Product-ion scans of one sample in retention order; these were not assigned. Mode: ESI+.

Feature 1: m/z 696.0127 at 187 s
120.040 145
212.116 183
217.057 121
226.094 254
278.126 116
296.142 174
323.160 146
331.148 452
363.164 137
388.159 123
395.217 204
410.195 116
428.206 999
429.210 346
493.235 186
493.739 109
631.817 158
691.360 120

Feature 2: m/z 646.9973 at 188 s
120.039 316
195.083 178
226.094 185
235.094 131
266.104 312
296.144 224
315.139 211
323.155 249
331.146 498
337.089 514
363.166 291
395.220 195
419.713 258
428.207 999
429.210 253
558.797 166
607.824 214
628.295 204

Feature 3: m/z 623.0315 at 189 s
217.107 52
289.923 50
331.940 102
351.946 67
353.942 48
393.961 195
413.965 121
415.963 130
455.981 176
457.979 66
475.988 213
477.982 343
540.003 999
541.005 94
558.013 311
623.031 979

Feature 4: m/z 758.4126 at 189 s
171.081 52
199.080 89
217.108 178
227.079 211
229.094 70
245.106 139
247.108 79
268.145 127
344.168 999
345.171 221
387.227 48
415.225 42
491.244 57
588.302 332
589.303 137
758.412 82

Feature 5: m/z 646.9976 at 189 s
120.041 325
195.085 177
212.114 141
266.106 360
278.135 152
314.117 150
323.155 271
331.149 368
337.089 208
363.164 207
395.222 166
419.713 245
428.206 999
429.210 213
526.262 154
616.837 230
617.329 150
628.294 160

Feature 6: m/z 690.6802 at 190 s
120.040 180
195.085 120
212.113 122
217.059 93
226.093 132
229.132 103
269.084 129
323.157 207
331.148 332
395.220 99
397.159 90
411.180 108
428.207 999
429.212 142
485.235 140
485.734 90
526.269 97
673.343 140

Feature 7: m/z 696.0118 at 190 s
70.012 93
120.040 199
195.086 124
212.116 144
217.055 102
226.094 133
269.091 87
296.144 110
323.156 210
331.144 275
388.158 116
395.216 87
428.205 999
429.207 294
493.234 105
681.355 81
690.356 136
690.858 82

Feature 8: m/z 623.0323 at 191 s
289.925 64
331.940 100
351.946 71
353.943 52
393.960 187
395.956 40
413.969 138
415.964 128
455.980 176
457.976 76
475.987 192
477.983 377
540.003 954
541.007 104
558.015 337
623.032 999

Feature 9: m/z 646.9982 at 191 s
120.040 411
226.094 237
266.106 370
296.146 254
323.157 290
331.145 545
337.092 208
363.165 243
395.222 193
405.716 185
419.714 312
420.212 250
428.206 999
429.209 228
607.825 305
616.830 305
617.334 183
628.291 215

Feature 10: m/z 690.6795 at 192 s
104.009 121
120.041 151
195.086 133
226.092 129
229.130 160
269.084 158
296.144 161
323.156 254
331.147 378
380.160 131
395.218 171
397.154 228
428.206 999
429.208 199
485.238 162
673.344 177
682.355 176
682.848 127

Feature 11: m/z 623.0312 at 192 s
289.925 62
331.938 90
351.946 63
353.943 40
393.959 165
395.956 41
413.969 114
415.963 117
455.979 171
457.976 51
475.987 176
477.983 324
540.003 891
541.004 95
558.014 325
623.032 999

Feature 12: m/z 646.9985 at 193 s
120.039 302
195.085 191
212.114 185
226.093 209
266.106 333
278.132 146
296.144 163
323.154 180
331.148 397
337.090 238
363.167 183
395.218 227
419.713 278
428.204 999
429.211 262
607.824 198
616.832 177
617.336 233

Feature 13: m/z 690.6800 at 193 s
120.040 245
195.085 126
212.115 141
217.057 151
226.093 144
229.130 320
269.084 173
278.132 132
323.155 203
331.146 370
380.159 118
397.156 149
428.205 999
429.210 215
485.235 124
673.347 170
682.356 138
682.854 146

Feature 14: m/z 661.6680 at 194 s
70.014 69
120.040 162
147.041 131
195.087 95
244.107 502
245.110 85
269.086 99
278.130 70
296.141 92
341.169 999
342.173 181
367.220 63
395.223 61
397.154 71
485.234 79
526.265 120
533.768 59
623.801 67

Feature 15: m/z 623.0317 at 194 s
289.926 54
331.938 85
351.945 75
353.943 48
393.960 149
413.968 101
415.964 117
455.979 177
457.976 51
475.988 184
477.983 333
540.003 928
541.004 87
558.014 328
559.016 42
623.031 999

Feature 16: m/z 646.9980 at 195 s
120.040 273
195.084 149
212.113 135
226.093 287
266.106 218
278.132 135
323.156 214
331.145 411
337.091 144
363.168 222
395.216 171
419.713 224
428.206 999
429.207 279
558.288 165
567.296 148
616.828 167
628.297 143

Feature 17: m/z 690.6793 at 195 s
120.040 209
212.114 137
217.056 189
226.093 240
229.130 874
230.132 141
251.128 134
269.086 142
278.133 143
323.159 170
331.145 351
380.160 139
397.158 136
428.206 999
429.208 283
439.285 164
485.234 166
682.856 155

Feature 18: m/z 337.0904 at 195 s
70.013 111
84.033 186
101.905 184
110.028 999
116.944 153
120.041 130
129.061 142
134.963 94
147.079 152
155.058 76
208.935 81
217.108 74
244.141 167
252.942 97
266.145 90
274.955 166
292.967 185
337.092 291

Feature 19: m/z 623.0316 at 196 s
289.924 60
291.921 44
331.939 96
351.947 72
353.943 48
393.960 153
413.968 124
415.962 141
455.980 153
457.976 57
475.988 214
477.984 364
540.003 952
541.004 73
558.013 334
623.032 999

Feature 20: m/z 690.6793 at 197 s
110.028 145
223.131 260
226.094 148
229.130 983
251.129 446
269.087 242
296.142 154
323.156 282
331.147 405
397.154 131
428.205 999
429.208 260
439.284 390
461.281 160
485.235 140
673.348 140
682.355 142
682.857 176

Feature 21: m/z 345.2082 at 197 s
70.013 250
86.050 72
104.989 65
110.029 900
111.033 75
129.064 40
138.031 67
163.042 65
178.103 301
183.119 127
206.104 54
211.115 46
223.131 999
224.134 125
229.130 334
251.129 714
252.131 75
330.180 48

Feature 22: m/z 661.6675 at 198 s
104.010 59
120.041 191
147.042 95
227.078 63
244.107 640
245.105 64
269.087 213
278.134 81
296.142 88
341.168 999
342.172 197
380.159 92
395.222 146
397.154 140
485.238 65
526.262 61
533.763 68
623.815 95

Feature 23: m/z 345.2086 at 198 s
70.013 225
86.048 53
110.029 963
111.031 59
138.028 62
163.043 65
178.103 213
183.118 112
206.101 60
211.117 46
223.131 999
224.134 188
229.132 238
251.129 753
252.131 54
330.177 75

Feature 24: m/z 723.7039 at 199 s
120.040 271
159.080 176
205.092 485
212.114 249
226.095 261
269.086 183
323.155 381
380.160 189
395.220 146
397.156 178
410.199 131
430.220 166
485.235 215
527.277 999
528.279 268
673.343 301
682.352 173
682.853 235

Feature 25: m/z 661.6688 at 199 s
70.013 77
120.040 127
147.039 78
195.086 65
244.107 625
245.105 128
269.088 147
278.130 114
341.168 999
342.170 162
363.165 81
380.163 109
397.151 92
485.236 76
533.763 79
573.315 72
623.815 62
632.818 65

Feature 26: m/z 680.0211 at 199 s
120.040 405
205.090 341
212.112 257
226.090 215
266.106 312
296.142 377
323.156 617
365.120 224
395.220 226
419.712 436
430.222 231
526.263 297
527.277 999
528.280 318
567.296 313
616.830 397
628.300 347
674.344 221

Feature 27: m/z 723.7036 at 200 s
120.041 340
159.080 220
205.091 491
212.114 284
226.094 295
269.085 201
323.155 513
380.160 246
395.219 217
397.154 341
428.204 175
430.219 207
485.234 295
485.738 187
527.279 999
528.283 314
673.343 310
682.354 321

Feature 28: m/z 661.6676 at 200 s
120.040 157
147.043 113
244.107 625
245.106 87
266.105 72
269.087 152
278.131 119
296.146 149
341.168 999
342.171 242
380.163 79
380.663 100
395.216 103
397.157 142
485.233 134
526.261 73
631.276 85
632.814 71

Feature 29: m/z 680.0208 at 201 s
120.040 571
205.091 570
212.114 357
226.096 379
266.104 389
296.144 317
323.157 505
363.163 356
419.715 276
420.216 281
430.221 316
526.265 306
527.281 999
528.285 283
567.296 302
616.834 550
617.331 295
628.298 336

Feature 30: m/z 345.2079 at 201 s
70.013 215
84.032 96
104.991 180
110.028 999
129.063 86
138.029 113
163.043 205
178.105 296
183.120 191
206.102 116
223.130 874
224.134 137
229.130 307
230.134 84
251.129 679
278.942 79
330.179 77
331.177 97

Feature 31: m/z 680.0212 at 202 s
70.012 251
120.040 418
205.092 451
226.093 316
266.106 359
315.142 197
323.156 475
363.168 260
365.124 211
395.216 303
419.712 432
420.216 212
430.220 297
527.280 999
528.283 253
616.833 252
617.329 308
628.292 290

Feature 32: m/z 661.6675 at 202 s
120.040 134
130.010 79
147.040 91
195.083 74
244.107 636
245.107 128
269.087 87
278.130 130
296.141 119
341.167 999
342.174 220
363.165 73
380.162 91
395.219 73
397.152 91
485.234 83
526.260 66
623.816 66

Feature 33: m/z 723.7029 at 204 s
120.041 376
205.091 451
212.112 171
226.094 320
269.087 284
296.143 161
323.157 594
380.161 241
397.154 305
410.192 247
430.219 298
485.233 280
526.270 174
527.279 999
528.280 191
533.763 210
673.344 196
682.849 235

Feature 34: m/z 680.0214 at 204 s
120.040 301
205.091 630
212.111 275
226.095 356
266.105 270
295.159 249
323.158 506
363.167 369
365.126 235
395.221 248
419.713 433
527.279 999
528.282 215
567.798 309
616.834 349
617.331 336
628.297 247
673.337 223

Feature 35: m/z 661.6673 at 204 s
70.013 68
120.040 134
147.041 105
244.107 484
245.107 141
266.104 69
269.088 114
278.132 83
296.144 86
341.168 999
342.171 197
363.165 58
380.162 99
395.218 70
485.237 99
485.733 57
533.763 64
632.816 75

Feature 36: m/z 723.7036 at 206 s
120.040 229
205.090 553
212.113 227
226.092 197
269.088 244
323.158 520
380.161 273
397.154 179
410.195 334
430.222 311
485.235 320
527.278 999
528.281 319
632.819 207
673.346 226
673.851 208
674.344 173
682.353 168

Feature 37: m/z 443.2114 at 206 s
70.014 398
84.032 241
110.029 999
115.044 239
116.029 991
120.040 363
129.062 278
136.038 343
155.053 181
182.080 260
217.107 189
249.108 195
266.140 320
274.133 438
298.136 277
312.137 207
377.182 184
395.196 276

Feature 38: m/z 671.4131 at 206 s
120.041 87
171.117 49
195.085 63
199.116 43
217.108 58
245.107 100
279.152 79
342.168 59
360.178 58
376.212 240
377.211 42
473.271 999
474.274 249
475.278 53

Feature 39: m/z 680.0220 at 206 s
110.027 173
120.039 299
205.092 465
226.093 218
266.104 309
315.137 285
323.155 380
363.168 342
365.126 210
405.714 206
419.712 440
430.219 235
527.280 999
528.282 225
573.312 166
616.834 209
617.332 208
628.292 223

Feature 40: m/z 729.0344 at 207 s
120.042 146
205.092 341
212.116 169
226.094 128
296.143 139
323.156 276
337.091 183
341.168 125
410.198 139
430.215 209
493.233 225
509.272 142
527.279 999
528.281 180
542.253 148
640.819 154
673.342 130
690.356 191

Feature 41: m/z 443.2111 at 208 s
70.013 285
110.028 999
115.045 114
116.029 824
129.062 214
136.040 125
217.108 233
240.109 118
245.106 166
266.141 438
274.135 231
298.142 278
312.138 149
320.151 137
371.677 269
377.182 258
378.186 117
395.193 267

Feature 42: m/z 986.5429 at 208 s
217.109 60
245.107 90
263.120 71
337.206 235
341.168 107
360.178 54
365.207 537
366.213 109
399.191 65
480.276 999
481.279 362
507.254 48
609.338 103
724.405 241
725.409 150
871.485 98
872.479 73
986.545 547

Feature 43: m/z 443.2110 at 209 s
70.014 277
84.032 112
110.029 999
116.029 757
120.038 168
129.063 210
182.081 173
217.108 228
240.102 153
248.128 129
266.140 316
274.131 336
298.137 136
312.140 235
371.679 165
377.183 329
395.195 202
417.168 127

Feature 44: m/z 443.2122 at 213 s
70.014 256
84.032 167
110.029 999
116.029 639
120.039 132
129.064 241
155.056 106
217.104 180
247.118 148
248.130 113
249.111 164
266.141 350
274.133 240
371.675 444
372.179 166
377.180 314
385.673 115
395.199 241

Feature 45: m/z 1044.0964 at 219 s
245.090 999
246.095 64
342.172 53
355.147 42
356.130 45
373.160 94
428.206 71
555.326 43
583.324 235
584.332 82
585.332 82
827.438 387
828.440 213
829.433 123
865.501 44
934.552 43
1032.619 54
1033.604 43

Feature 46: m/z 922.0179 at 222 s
130.014 29
186.091 28
226.096 39
227.077 28
244.107 82
245.086 37
329.179 31
333.129 28
341.169 235
342.173 37
583.318 56
922.016 999

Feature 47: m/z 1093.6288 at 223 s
70.013 43
227.077 159
247.108 72
344.168 999
345.171 171
454.220 70
455.255 44
472.235 93
583.323 231
584.328 65
585.327 49
865.484 53
866.482 45
926.509 461
927.507 239
928.516 69
1025.578 51
1032.628 54

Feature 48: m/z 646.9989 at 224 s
70.013 234
120.040 205
195.085 155
212.115 149
226.096 175
235.096 160
266.105 199
278.133 196
296.144 187
314.116 141
323.157 278
331.147 368
337.092 646
419.710 344
428.205 999
429.207 251
558.285 141
628.298 221

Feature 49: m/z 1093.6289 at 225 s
199.082 44
227.079 188
326.158 53
344.169 999
345.169 218
454.220 69
455.258 40
472.235 89
555.325 49
583.321 270
584.327 81
865.485 74
909.473 44
926.508 455
927.504 172
928.515 61
1032.615 66
1033.615 67

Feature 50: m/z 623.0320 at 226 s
287.928 43
289.924 64
331.938 78
351.949 69
353.944 52
393.959 152
413.967 110
415.963 126
455.978 144
457.978 51
475.987 225
477.983 371
478.981 43
540.003 999
541.007 79
558.014 324
559.017 53
623.032 986

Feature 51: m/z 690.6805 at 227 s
104.010 154
212.114 165
217.053 155
269.086 252
278.133 205
296.144 230
323.159 461
331.147 454
380.163 154
397.155 210
428.204 999
429.214 325
471.238 155
526.266 167
533.765 256
623.808 154
673.347 286
682.354 162

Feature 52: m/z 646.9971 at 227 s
110.027 267
120.042 151
226.092 211
266.103 348
296.144 187
314.117 152
323.155 168
331.146 160
337.091 552
395.220 163
419.712 295
420.212 194
428.203 999
429.204 207
558.285 188
567.298 152
616.837 164
617.334 141

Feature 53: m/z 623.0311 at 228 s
289.924 51
291.924 40
331.938 104
351.945 74
393.960 168
413.968 148
415.964 131
455.981 172
457.976 56
475.987 230
477.983 360
540.002 924
541.005 97
558.014 338
623.033 999

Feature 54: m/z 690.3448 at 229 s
120.040 239
212.116 115
226.095 229
229.134 113
278.127 120
295.156 133
296.137 111
323.156 224
331.144 321
380.163 210
395.225 108
397.152 137
428.204 999
429.202 152
485.239 145
623.816 101
673.349 133
683.362 99

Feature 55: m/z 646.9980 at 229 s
155.057 132
183.119 174
195.085 150
226.094 179
266.107 150
278.135 198
323.156 200
331.149 339
337.090 625
341.168 136
395.217 160
405.716 131
428.207 999
527.270 153
573.315 142
607.826 140
616.831 201
644.013 140

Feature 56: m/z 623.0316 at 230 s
289.925 56
331.940 85
351.946 73
353.943 47
393.961 148
395.956 45
413.968 111
415.962 125
455.979 154
457.975 48
475.988 194
477.984 344
540.002 907
541.005 90
558.015 282
623.032 999

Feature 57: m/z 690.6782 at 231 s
70.014 104
120.041 286
212.113 109
226.093 175
269.085 108
278.130 112
323.155 156
331.151 267
363.162 126
380.159 107
397.155 133
428.205 999
429.206 137
526.261 215
632.819 116
673.347 139
682.354 160
682.853 156

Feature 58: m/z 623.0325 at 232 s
289.925 39
331.939 97
351.946 69
353.941 47
393.960 149
413.966 112
415.964 124
455.981 175
457.975 59
475.987 180
477.982 344
478.982 49
540.003 870
541.006 77
558.014 295
623.032 999

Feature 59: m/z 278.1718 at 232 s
91.007 420
105.026 527
115.013 130
117.029 661
129.031 216
155.051 422
178.047 289
179.055 385
191.057 999
192.062 275
193.072 173
203.058 295
204.065 319
205.074 585
218.083 699
233.109 985
234.112 140
278.172 510

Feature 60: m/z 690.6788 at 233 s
120.040 322
195.082 113
212.113 196
226.095 164
278.129 178
296.142 102
323.159 177
331.146 299
377.210 106
380.163 185
381.158 106
395.218 145
428.206 999
429.203 273
485.231 178
485.731 120
623.807 147
632.812 113

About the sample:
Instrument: impact HD
Study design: Four DSMZ bacterial strains were cultured in four DSMZ media at two temperatures and extracted with methanol or water by C18 SPE. The exometabolome was profiled by LC-MS/MS to validate the predicted ngercheumicin nonribosomal peptide cluster of Photobacterium galatheae.
Run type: blank
Data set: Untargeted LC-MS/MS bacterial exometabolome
